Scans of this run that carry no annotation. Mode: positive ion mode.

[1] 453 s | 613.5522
263.2406 (3)
267.9956 (2)
311.2603 (2)
312.2574 (5)
313.2654 (17)
314.2583 (6)
314.2756 (17)
315.2829 (18)
316.2844 (7)
337.2657 (3)
337.2794 (6)
338.2838 (13)
339.2776 (14)
340.2860 (19)
341.2934 (11)
342.2930 (8)
356.0664 (6)
357.0727 (5)
358.0690 (10)
576.4941 (4)
576.5099 (4)
576.5214 (8)
577.4866 (8)
578.5114 (95)
580.1298 (2)
595.5821 (10)
596.5156 (5)
613.5566 (100)

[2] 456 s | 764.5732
102.1284 (25)
495.2654 (11)
551.3317 (17)
607.3930 (29)
663.4553 (99)
764.5690 (100)

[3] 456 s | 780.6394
294.3160 (5)
307.3002 (6)
364.2601 (2)
389.3051 (100)
390.2780 (5)
391.3207 (10)
392.2929 (64)
417.3361 (6)
466.3320 (3)
512.3140 (11)
639.5720 (48)
762.5786 (7)
778.0984 (2)

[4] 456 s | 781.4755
294.3151 (3)
295.3192 (3)
307.3003 (3)
308.3035 (3)
389.3055 (87)
390.3090 (100)
391.3195 (4)
392.2936 (51)
393.2963 (38)
417.3319 (2)
418.3390 (3)
512.3124 (5)
513.3200 (8)
639.5730 (5)
640.5765 (56)
763.5783 (8)
779.0991 (3)

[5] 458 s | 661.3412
105.0676 (2)
107.0814 (2)
133.1014 (3)
134.1048 (2)
150.1359 (3)
153.1250 (2)
163.1107 (2)
177.1649 (3)
187.1684 (2)
189.1665 (3)
201.1648 (3)
203.1753 (9)
204.1797 (4)
265.2520 (3)
269.2209 (13)
270.2316 (7)
287.2279 (3)
287.2402 (16)
288.2364 (13)
339.2888 (96)
340.2922 (100)
361.2698 (20)
362.2724 (19)
387.2824 (2)
563.5458 (5)
625.5338 (6)
626.5214 (48)
644.5280 (79)

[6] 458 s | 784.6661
184.0723 (3)
264.2708 (4)
265.2706 (3)
282.2740 (2)
340.3629 (2)
390.3017 (2)
391.3114 (4)
392.3072 (3)
394.2967 (2)
395.3074 (2)
586.5909 (4)
603.5842 (3)
604.6001 (54)
622.6085 (89)
641.5751 (3)
643.5859 (6)
766.6446 (5)
784.6564 (100)

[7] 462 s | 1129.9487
466.4967 (44)
466.5386 (2)
467.5038 (32)
1129.9515 (100)

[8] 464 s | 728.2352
337.2649 (2)
339.2874 (100)
390.2763 (57)
392.2908 (8)
462.2871 (3)
587.5415 (34)
589.5527 (3)
687.4195 (14)
710.5581 (4)
710.5938 (5)

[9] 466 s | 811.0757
184.0718 (9)
264.2679 (20)
265.2709 (12)
266.2755 (6)
282.2782 (4)
283.2816 (3)
284.3058 (2)
618.5930 (3)
618.6108 (3)
626.6030 (2)
627.5883 (25)
628.5946 (10)
629.6140 (13)
630.6130 (100)
631.6163 (11)
632.6136 (3)
647.6066 (5)
648.6256 (91)
649.6229 (7)
751.5368 (6)
751.5769 (43)
752.5828 (2)
792.6447 (3)
792.6705 (15)

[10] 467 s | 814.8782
124.9998 (5)
184.0727 (100)
185.0756 (32)
634.6100 (4)
652.6234 (5)
796.6771 (15)
812.0857 (7)

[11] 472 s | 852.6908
184.0752 (3)
264.2672 (6)
290.2825 (5)
630.6187 (2)
642.5977 (3)
654.6199 (24)
656.6247 (3)
672.6313 (22)
690.6382 (4)
711.6227 (2)
834.6789 (87)
842.6649 (4)
852.6829 (100)

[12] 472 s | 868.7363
59.0627 (2)
264.2671 (3)
612.6047 (2)
630.6161 (11)
648.6250 (2)
792.6695 (26)
810.6786 (8)
865.9688 (1)
868.7334 (100)

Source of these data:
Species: Mus musculus
Run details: material: dorsal root ganglia; strain: C57BL/6; treatment: high-fat diet; time: 16 weeks of age
Project: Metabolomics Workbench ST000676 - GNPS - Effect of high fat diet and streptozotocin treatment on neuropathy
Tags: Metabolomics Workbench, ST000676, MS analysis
